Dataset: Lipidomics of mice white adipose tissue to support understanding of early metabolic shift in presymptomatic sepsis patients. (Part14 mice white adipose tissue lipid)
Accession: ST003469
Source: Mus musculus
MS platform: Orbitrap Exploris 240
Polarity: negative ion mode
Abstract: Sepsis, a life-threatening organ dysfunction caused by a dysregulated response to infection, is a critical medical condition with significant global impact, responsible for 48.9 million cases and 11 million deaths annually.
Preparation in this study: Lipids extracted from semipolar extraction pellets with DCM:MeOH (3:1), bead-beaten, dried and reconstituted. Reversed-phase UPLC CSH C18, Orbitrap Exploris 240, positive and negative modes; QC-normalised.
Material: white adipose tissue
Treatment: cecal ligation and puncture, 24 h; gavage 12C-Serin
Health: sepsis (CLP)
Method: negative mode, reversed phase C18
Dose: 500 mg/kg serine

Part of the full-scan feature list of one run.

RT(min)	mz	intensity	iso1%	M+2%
0.54	201.802	3.1e6	-	-
0.55	218.817	1.1e7	-	-
0.55	220.814	1.0e7	2	36
0.55	241.823	2.3e6	-	-
0.55	207.837	2.1e6	1	35
0.55	205.840	2.0e6	-	-
0.55	243.820	1.7e6	-	-
0.59	298.943	7.5e6	4	-
0.63	311.002	2.9e6	14	9
0.63	329.927	2.5e6	-	-
0.63	289.906	1.9e6	-	-
0.63	328.995	1.8e6	11	13
0.63	365.903	1.6e6	17	75
0.65	281.010	7.6e6	-	-
0.65	357.008	3.2e6	20	10
0.65	299.934	2.9e6	15	43
0.65	384.000	1.4e6	26	14
0.65	375.932	1.4e6	21	42
0.65	309.963	1.3e6	12	10
0.71	385.021	5.2e6	26	14
0.71	403.945	4.9e6	26	45
0.71	413.974	2.6e6	29	14
0.73	297.047	5.6e6	-	-
0.74	383.982	1.5e7	22	11
0.75	223.028	1.5e7	-	-
0.75	239.060	5.2e6	-	-
0.75	225.008	3.7e6	-	-
0.75	202.079	3.0e6	10	-
0.75	503.084	2.3e6	35	22
0.75	530.043	1.3e6	42	-
0.75	225.025	1.3e6	-	-
0.77	532.038	2.0e7	43	28
0.77	224.027	1.8e6	10	-
0.77	608.036	1.6e6	-	-
0.77	431.026	1.4e6	25	16
0.78	355.028	3.1e7	19	9
0.78	373.953	1.8e7	24	41
0.79	363.924	5.4e6	20	67
0.81	578.043	5.9e6	45	31
0.81	568.015	1.7e6	44	51
0.81	549.090	1.4e6	47	30
0.82	401.034	2.0e7	21	10
0.82	595.095	6.7e6	44	29
0.82	624.049	6.6e6	50	31
0.82	614.020	6.6e6	44	54
0.82	419.959	3.2e6	23	38
0.82	373.039	2.1e6	22	14
0.82	401.898	1.4e6	20	34
0.82	429.987	1.3e6	24	12
0.83	409.930	3.4e6	20	68
0.84	477.964	1.3e6	36	53
0.85	317.101	1.4e6	18	-
0.87	652.062	2.0e6	60	36
0.89	429.047	2.1e7	31	14
0.89	447.972	1.7e7	30	45
0.89	458.001	1.1e7	28	15
0.89	437.943	6.8e6	26	73
0.89	680.075	6.2e6	56	40
0.89	441.937	1.3e6	24	13
0.92	415.032	3.6e6	26	14
0.92	433.956	2.8e6	28	44
0.92	443.985	1.4e6	29	-
1.02	313.078	1.9e6	22	12
1.05	505.045	7.7e6	35	22
1.05	513.941	2.7e6	40	92
1.05	523.969	2.5e6	37	62
1.06	389.076	8.3e6	28	17
1.06	435.082	4.4e6	35	18
1.07	202.079	3.0e6	10	-
1.08	503.066	2.5e7	38	20
1.08	521.991	1.8e7	40	50
1.08	532.019	1.1e7	38	21
1.08	511.962	7.7e6	38	82
1.08	828.113	6.4e6	81	-
1.08	373.045	2.4e6	32	20
1.08	489.014	1.8e6	40	21
1.08	507.939	1.5e6	32	-
1.08	864.090	1.4e6	70	-
1.09	515.957	1.8e6	28	-
1.26	489.050	3.0e6	35	21
1.26	507.975	2.8e6	36	55
1.29	206.973	2.6e6	5	-
1.35	521.991	5.2e6	38	51
1.35	533.059	2.9e6	41	29
1.35	551.983	2.6e6	41	63
1.35	532.019	2.6e6	36	21
1.35	373.045	2.4e6	25	19
1.35	562.012	1.4e6	39	26
1.35	587.960	1.4e6	46	86
1.36	503.066	5.4e6	36	22
1.37	511.962	2.2e6	35	74
1.39	563.033	2.8e6	40	23
1.39	581.958	2.7e6	42	60
1.41	297.047	1.9e6	-	-
1.41	447.064	1.4e6	34	22
1.42	577.085	3.4e7	46	27
1.42	596.009	1.6e7	46	57
1.42	606.038	1.1e7	46	30
1.42	976.150	1.1e7	86	85
1.42	587.979	8.0e6	-	-
1.42	202.079	3.4e6	9	-
1.42	573.390	3.3e6	30	6
1.42	993.202	2.8e6	83	71
1.43	223.028	1.3e7	-	-
1.43	239.060	1.2e7	-	-
1.43	373.045	8.8e6	29	20
1.43	1012.127	3.6e6	91	109
1.43	463.095	1.8e6	39	24
1.43	224.027	1.7e6	9	-
1.43	225.025	1.4e6	-	-
1.43	240.058	1.4e6	-	-
1.43	241.056	1.4e6	-	-
1.46	585.981	8.8e6	46	-
1.46	588.979	3.2e6	-	-
1.46	589.978	2.5e6	-	-
1.52	426.103	1.5e6	19	58
1.60	206.973	2.9e6	5	-
1.79	596.009	1.3e6	41	56
1.81	473.073	4.4e6	29	16
1.81	491.998	2.3e6	38	47
1.81	502.027	1.7e6	29	15
1.81	481.969	1.3e6	30	77
1.86	447.064	1.3e6	35	25
2.00	659.999	7.9e6	55	100
2.01	651.104	2.8e7	50	35
2.01	1162.163	5.1e6	70	48
2.01	1160.164	3.7e6	102	-
2.01	202.079	3.4e6	13	-
2.01	663.994	3.1e6	39	-
2.02	239.060	3.9e7	-	-
2.02	223.028	2.4e7	-	-
2.02	1124.187	8.3e6	95	94
2.02	581.140	7.7e6	45	35
2.02	240.059	5.1e6	9	6
2.02	571.111	2.5e6	50	71
2.02	1141.239	2.4e6	101	95
2.03	313.078	1.7e7	22	14
2.03	241.056	3.5e6	-	-
2.03	224.027	3.3e6	9	7
2.03	297.047	2.6e6	-	-
2.03	225.025	2.3e6	-	-
2.05	670.028	1.1e7	56	67
2.05	680.057	7.7e6	51	35
2.05	327.233	1.7e6	28	-
2.07	523.062	1.3e6	49	36
2.15	454.134	5.3e6	23	60
2.15	490.111	3.0e6	22	90
2.15	206.973	2.9e6	-	-
2.17	371.066	1.4e6	30	21
2.19	667.533	2.6e7	41	10
2.19	666.536	6.0e6	-	-
2.19	311.169	1.7e6	18	5
2.19	325.184	1.7e6	19	4
2.21	445.239	3.3e6	23	5
2.23	567.088	4.1e7	50	35
2.23	521.082	1.2e7	46	34
2.23	454.134	5.2e6	23	64
2.25	507.121	2.5e6	43	26
2.25	299.026	2.2e6	-	-
2.25	557.059	2.1e6	49	62
2.25	490.111	2.1e6	22	97
2.26	635.075	2.0e6	56	27
2.27	671.099	6.2e6	62	50
2.28	447.064	2.0e6	41	25
2.30	672.006	1.4e6	52	68
2.34	577.085	2.2e7	45	30
2.34	596.009	1.5e7	42	55
2.34	585.981	1.4e7	43	89
2.34	589.975	4.0e6	42	-
2.35	497.093	1.3e7	42	62
2.35	606.038	5.0e6	40	34
2.35	976.150	4.7e6	-	-
2.35	977.151	4.6e6	91	50
2.35	575.109	4.1e6	48	-
2.35	524.111	1.5e6	-	-
2.37	923.238	7.7e6	90	83
2.38	461.116	4.3e8	44	27
2.38	465.111	1.1e7	27	5
2.38	202.079	9.4e6	13	-
2.39	507.121	2.1e8	44	28
2.39	203.087	2.5e6	-	-
2.39	417.072	2.1e6	43	21
2.39	371.065	1.8e6	-	-
2.40	311.169	3.9e6	18	-
2.40	675.442	1.8e6	35	-
2.41	325.184	4.0e6	18	-
2.41	450.103	3.8e6	19	63
2.41	440.074	3.7e6	20	87
2.41	206.973	3.7e6	-	-
2.41	279.233	3.4e6	-	-
2.41	470.161	3.1e6	20	-
2.41	441.207	2.1e6	-	-
2.41	704.395	2.0e6	43	-
2.41	421.226	1.9e6	-	-
2.41	297.153	1.9e6	-	-
2.41	339.200	1.9e6	25	-
2.41	460.132	1.6e6	-	-
2.42	567.088	5.9e6	43	30
2.42	642.395	1.4e6	49	-
2.43	671.099	1.5e7	66	50
